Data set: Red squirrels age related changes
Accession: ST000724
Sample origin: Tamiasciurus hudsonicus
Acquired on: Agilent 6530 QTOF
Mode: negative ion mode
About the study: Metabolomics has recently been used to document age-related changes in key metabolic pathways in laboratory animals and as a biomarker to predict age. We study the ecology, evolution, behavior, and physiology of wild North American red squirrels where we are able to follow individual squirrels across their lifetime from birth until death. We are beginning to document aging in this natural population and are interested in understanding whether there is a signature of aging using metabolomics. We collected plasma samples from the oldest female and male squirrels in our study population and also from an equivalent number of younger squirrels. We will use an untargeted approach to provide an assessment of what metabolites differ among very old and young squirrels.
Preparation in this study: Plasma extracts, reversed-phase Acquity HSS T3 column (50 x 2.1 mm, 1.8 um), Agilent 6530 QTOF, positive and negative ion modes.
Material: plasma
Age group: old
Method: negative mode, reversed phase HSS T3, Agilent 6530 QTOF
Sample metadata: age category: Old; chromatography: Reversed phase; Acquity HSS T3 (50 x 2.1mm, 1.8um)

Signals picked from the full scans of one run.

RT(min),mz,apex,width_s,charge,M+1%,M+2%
22.97,762.484,1.5e3,8,1,67,-
22.97,686.422,1.2e3,4,-,-,-
22.98,832.636,4.0e3,2,1,54,-
22.98,411.205,2.7e3,3,-,-,-
22.98,727.608,2.5e3,4,1,66,-
22.98,794.512,1.6e3,9,-,-,-
22.98,712.465,1.6e3,3,-,-,-
22.99,396.199,2.8e3,5,-,-,-
22.99,508.340,2.7e3,3,-,-,-
22.99,818.524,1.7e3,5,1,62,-
23.00,893.556,3.5e3,28,-,-,-
23.00,586.365,2.7e3,3,-,-,-
23.00,599.185,1.7e3,4,-,-,-
23.00,419.151,1.5e3,5,-,-,-
23.00,696.440,1.5e3,8,-,-,-
23.00,479.196,1.4e3,6,-,-,-
23.00,968.567,1.2e3,5,-,-,-
23.00,429.181,4.8e3,5,1,29,56
23.00,678.456,3.1e3,6,1,57,-
23.00,399.251,2.9e3,3,-,-,-
23.00,842.528,2.5e3,10,1,53,-
23.00,740.476,2.1e3,2,-,-,-
23.00,664.425,1.9e3,4,-,-,-
23.00,768.482,1.9e3,13,1,64,-
23.00,776.540,1.6e3,3,-,-,-
23.01,495.369,5.8e3,3,1,26,-
23.01,894.569,5.0e3,9,-,-,-
23.01,924.553,3.9e3,9,1,59,-
23.01,896.569,2.0e3,14,-,-,-
23.01,531.347,1.7e3,4,-,-,-
23.01,712.459,1.5e3,3,-,-,-
23.01,749.483,1.3e3,6,-,-,-
23.02,904.581,6.5e3,13,-,-,-
23.02,410.177,4.7e3,4,-,-,-
23.02,760.481,2.5e3,6,1,55,-
23.02,922.580,2.1e3,3,-,-,-
23.02,788.511,1.8e3,16,-,-,-
23.02,377.274,1.5e3,6,-,-,-
23.03,866.540,4.6e3,9,1,53,-
23.03,854.526,3.9e3,22,1,54,-
23.03,944.557,2.5e3,10,1,53,-
23.03,451.344,1.9e3,5,-,-,-
23.03,321.207,1.8e3,7,-,-,-
23.03,411.186,1.5e3,2,-,-,-
23.03,827.518,1.5e3,8,-,-,-
23.03,440.220,1.4e3,4,-,-,-
23.03,948.561,1.4e3,17,-,-,-
23.04,892.553,6.4e3,27,-,-,-
23.04,906.587,3.6e3,6,1,64,-
23.04,729.510,1.4e3,3,-,-,-
23.04,598.364,1.4e3,3,-,-,-
23.04,871.534,1.3e3,6,-,-,-
23.05,442.202,7.1e3,4,1,46,-
23.05,407.317,5.9e3,3,1,25,-
23.05,443.288,2.8e3,3,-,-,-
23.05,845.533,1.4e3,10,-,-,-
23.05,869.537,1.3e3,7,-,-,-
23.05,419.173,1.2e3,3,-,-,-
23.05,903.575,6.3e3,13,-,-,-
23.05,337.235,5.1e3,3,1,20,-
23.05,910.580,4.1e3,7,-,-,-
23.05,713.519,3.9e3,5,-,-,-
23.05,615.538,3.6e3,3,1,46,-
23.05,398.178,3.3e3,3,-,-,-
23.05,456.193,2.5e3,2,-,-,-
23.05,703.487,2.3e3,6,-,-,-
23.05,880.548,2.3e3,8,1,68,-
23.05,666.449,2.2e3,3,-,-,-
23.05,912.564,1.6e3,12,-,-,-
23.05,762.467,1.4e3,3,-,-,-
23.05,369.177,1.4e3,4,-,-,-
23.05,315.254,1.3e3,3,-,-,-
23.06,772.491,5.3e3,4,-,-,-
23.06,704.474,3.2e3,3,-,-,-
23.06,705.475,2.8e3,3,1,41,-
23.06,714.513,2.3e3,6,-,-,-
23.06,794.517,1.6e3,11,1,57,-
23.06,428.192,1.4e3,6,-,-,-
23.07,455.199,3.9e3,3,-,-,-
23.07,653.554,3.5e3,3,-,-,-
23.07,742.487,2.4e3,3,-,-,-
23.07,774.517,2.2e3,12,1,68,-
23.07,743.486,2.0e3,3,1,60,35
23.07,717.473,1.9e3,5,-,-,-
23.07,731.477,1.8e3,10,-,-,-
23.07,457.197,1.7e3,3,1,32,-
23.07,716.470,1.6e3,4,-,-,-
23.07,718.462,1.6e3,8,-,-,-
23.07,719.472,1.5e3,5,1,47,-
23.07,943.559,1.4e3,19,-,-,-
23.08,436.193,3.6e3,4,-,-,-
23.08,778.555,2.9e3,6,1,46,-
23.08,437.200,1.7e3,3,1,31,-
23.09,894.595,6.0e3,7,-,-,-
23.09,295.264,5.1e3,6,1,22,-
23.09,707.474,2.1e3,13,-,-,-
23.09,889.566,1.3e3,6,-,-,-
23.10,882.549,6.7e3,10,1,56,-
23.10,822.512,6.5e3,11,1,50,-
23.10,908.552,3.8e3,28,1,63,-
